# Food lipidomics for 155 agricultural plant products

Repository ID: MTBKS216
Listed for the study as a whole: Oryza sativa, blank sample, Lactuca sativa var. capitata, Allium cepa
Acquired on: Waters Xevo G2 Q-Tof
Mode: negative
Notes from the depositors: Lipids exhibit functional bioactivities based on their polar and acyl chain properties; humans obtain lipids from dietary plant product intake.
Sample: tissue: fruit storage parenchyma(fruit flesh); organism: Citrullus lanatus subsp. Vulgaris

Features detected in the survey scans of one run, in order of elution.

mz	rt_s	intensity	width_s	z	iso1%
672.465	767	2.6e2	3	-	-
158.974	767	1.9e2	1	-	-
261.890	767	1.6e2	2	-	-
695.470	767	2.1e2	6	-	-
257.819	767	4.2e2	4	-	-
261.894	767	2.0e2	2	-	-
136.054	767	1.5e2	3	-	-
671.463	767	5.2e2	4	-	-
148.052	767	2.0e2	2	-	-
162.840	768	2.8e2	6	-	-
245.899	768	2.2e2	1	-	-
195.810	768	3.8e2	3	-	-
182.836	768	2.3e2	3	-	-
197.809	768	2.2e2	2	-	-
324.715	768	2.1e2	2	-	-
221.841	768	3.9e2	3	-	-
144.875	768	2.0e2	2	-	-
697.478	769	2.9e2	2	-	-
318.710	769	2.4e2	3	-	-
137.007	769	1.7e2	3	-	-
100.933	769	2.7e2	2	-	-
144.879	770	3.1e2	4	-	-
141.868	770	1.7e2	2	-	-
671.468	770	4.8e2	2	-	-
187.861	770	4.3e2	4	-	-
670.461	770	2.2e2	3	-	-
124.051	770	2.1e2	4	-	-
119.025	770	1.7e2	2	-	-
134.036	771	2.4e2	2	-	-
136.049	771	1.6e2	2	-	-
218.876	771	1.8e2	2	-	-
189.857	771	3.4e2	3	-	-
257.814	772	3.9e2	2	-	-
697.466	772	2.0e2	2	-	-
197.902	772	1.7e2	3	-	-
320.720	772	4.3e2	2	-	-
696.473	772	2.3e2	4	-	-
221.844	772	4.4e2	2	-	-
174.958	773	4.9e2	1	-	-
144.880	773	3.3e2	2	-	-
669.460	773	3.0e2	3	-	-
148.051	773	2.0e2	4	-	-
219.848	773	5.0e2	4	-	-
137.008	773	2.2e2	3	-	-
697.476	773	1.9e2	2	-	-
142.886	773	1.8e2	2	-	-
318.718	773	1.6e2	2	-	-
191.859	774	1.9e2	5	-	-
320.716	774	3.8e2	4	-	-
671.471	774	3.5e2	2	-	-
146.965	774	4.9e2	9	-	-
225.926	774	2.1e2	2	-	-
106.039	775	2.0e2	7	-	-
127.053	775	1.6e2	2	-	-
693.458	775	1.6e2	3	-	-
186.865	775	2.5e2	3	-	-
157.050	775	1.6e2	3	-	-
673.472	776	3.4e2	2	-	-
182.921	776	2.5e2	2	-	-
187.859	776	4.8e2	4	-	-
221.845	776	4.8e2	2	-	-
214.879	776	2.7e2	2	-	-
162.839	777	4.5e2	1	-	-
322.715	777	4.8e2	10	-	-
671.467	777	3.5e2	3	-	-
137.011	777	2.4e2	2	-	-
324.713	777	2.3e2	6	-	-
132.870	777	2.0e2	4	-	-
672.478	778	3.0e2	2	-	-
144.884	778	2.9e2	4	-	-
142.882	779	3.4e2	3	-	-
107.026	779	2.3e2	3	-	-
134.035	779	2.9e2	3	-	-
107.023	779	2.1e2	2	-	-
162.842	779	4.9e2	3	-	-
137.007	779	2.2e2	1	-	-
160.839	780	3.8e2	3	-	-
106.041	780	2.9e2	2	-	-
188.970	780	2.7e2	3	-	-
123.058	780	2.4e2	2	-	-
164.835	780	1.9e2	1	-	-
134.866	780	1.8e2	3	-	-
130.042	781	1.8e2	2	-	-
695.475	781	2.6e2	3	-	-
187.863	782	4.1e2	2	-	-
134.034	782	1.7e2	2	-	-
191.942	782	1.6e2	2	-	-
320.712	782	4.0e2	3	-	-
219.847	782	3.9e2	4	-	-
136.049	782	1.7e2	3	-	-
162.838	782	4.3e2	2	-	-
134.860	782	3.5e2	2	-	-
109.040	782	5.5e2	5	-	-
130.037	782	1.6e2	3	-	-
219.849	783	2.7e2	2	-	-
148.054	783	2.3e2	1	-	-
107.025	783	2.9e2	4	-	-
124.050	784	1.6e2	2	-	-
141.863	784	1.7e2	5	-	-
219.844	785	4.4e2	3	-	-
142.881	785	2.0e2	1	-	-
318.726	785	1.5e2	2	-	-
174.960	786	3.6e2	1	-	-
144.881	786	3.1e2	4	-	-
243.899	786	1.7e2	2	-	-
130.965	786	1.5e2	2	-	-
320.715	786	4.3e2	3	-	-
146.964	786	4.8e2	2	-	-
182.920	786	2.8e2	5	-	-
132.868	787	3.1e2	5	-	-
210.949	787	2.0e2	2	-	-
189.859	787	4.3e2	4	-	-
134.867	787	4.0e2	2	-	-
141.869	787	3.3e2	3	-	-
304.912	787	2.6e2	3	-	-
106.042	787	2.6e2	6	-	-
671.478	787	1.6e2	2	-	-
669.448	787	2.2e2	1	-	-
143.867	788	3.7e2	2	-	-
219.845	788	3.5e2	1	-	-
121.041	788	2.4e2	3	-	-
144.881	788	2.0e2	2	-	-
214.880	788	2.8e2	6	-	-
261.894	789	1.9e2	3	-	-
256.956	789	1.7e2	3	-	-
102.949	789	2.2e2	2	-	-
122.039	789	1.6e2	2	-	-
168.890	789	2.7e2	2	-	-
160.845	790	5.3e2	2	-	-
136.053	790	1.5e2	2	-	-
178.976	791	3.7e2	1	-	-
116.028	791	2.4e2	2	-	-
210.954	791	3.4e2	2	-	-
216.879	792	1.7e2	2	-	-
164.835	792	2.2e2	3	-	-
191.853	792	2.0e2	2	-	-
219.844	793	5.3e2	2	-	-
124.050	793	2.2e2	3	-	-
182.922	793	4.6e2	3	-	-
243.900	793	1.5e2	3	-	-
168.886	793	4.3e2	2	-	-
137.032	793	2.5e2	2	-	-
146.965	794	3.5e2	4	-	-
210.950	794	2.5e2	3	-	-
121.040	794	2.1e2	4	-	-
322.715	794	5.3e2	3	-	-
164.839	794	2.0e2	2	-	-
243.904	795	2.5e2	1	-	-
143.866	795	2.1e2	2	-	-
137.007	795	2.4e2	3	-	-
318.717	795	2.0e2	2	-	-
221.844	795	2.4e2	3	-	-
195.810	795	2.0e2	2	-	-
320.716	796	5.3e2	2	-	-
123.058	796	1.8e2	2	-	-
243.900	796	1.6e2	2	-	-
134.035	796	3.4e2	1	-	-
174.961	796	3.4e2	3	-	-
178.980	796	2.0e2	2	-	-
160.843	797	5.0e2	3	-	-
219.848	797	2.4e2	2	-	-
241.897	797	2.4e2	3	-	-
256.958	797	2.1e2	2	-	-
148.051	797	1.8e2	2	-	-
106.043	797	2.3e2	4	-	-
324.712	797	2.0e2	3	-	-
232.760	798	1.7e2	2	-	-
214.882	798	3.4e2	4	-	-
146.962	798	3.0e2	2	-	-
195.809	798	2.9e2	1	-	-
170.884	798	2.6e2	5	-	-
143.862	798	3.3e2	3	-	-
174.955	798	3.2e2	5	-	-
160.841	798	2.8e2	3	-	-
107.026	798	2.1e2	2	-	-
187.863	798	4.8e2	3	-	-
210.956	798	3.1e2	3	-	-
122.894	798	1.8e2	2	-	-
197.812	799	2.6e2	3	-	-
206.973	799	2.0e2	2	-	-
146.966	799	2.8e2	3	-	-
243.904	799	2.3e2	1	-	-
276.740	799	1.8e2	4	-	-
182.922	800	5.2e2	5	-	-
214.877	800	2.4e2	2	-	-
168.889	800	3.0e2	3	-	-
122.037	800	2.2e2	3	-	-
137.011	800	2.2e2	5	-	-
203.934	800	2.0e2	2	-	-
166.907	800	1.9e2	2	-	-
160.837	800	5.0e2	1	-	-
234.762	800	2.2e2	1	-	-
195.905	801	1.8e2	2	-	-
205.939	801	1.7e2	2	-	-
137.035	801	1.7e2	2	-	-
123.057	801	2.1e2	4	-	-
174.952	801	2.1e2	2	-	-
130.041	801	2.2e2	2	-	-
178.977	801	1.8e2	1	-	-
214.882	802	5.0e2	5	-	-
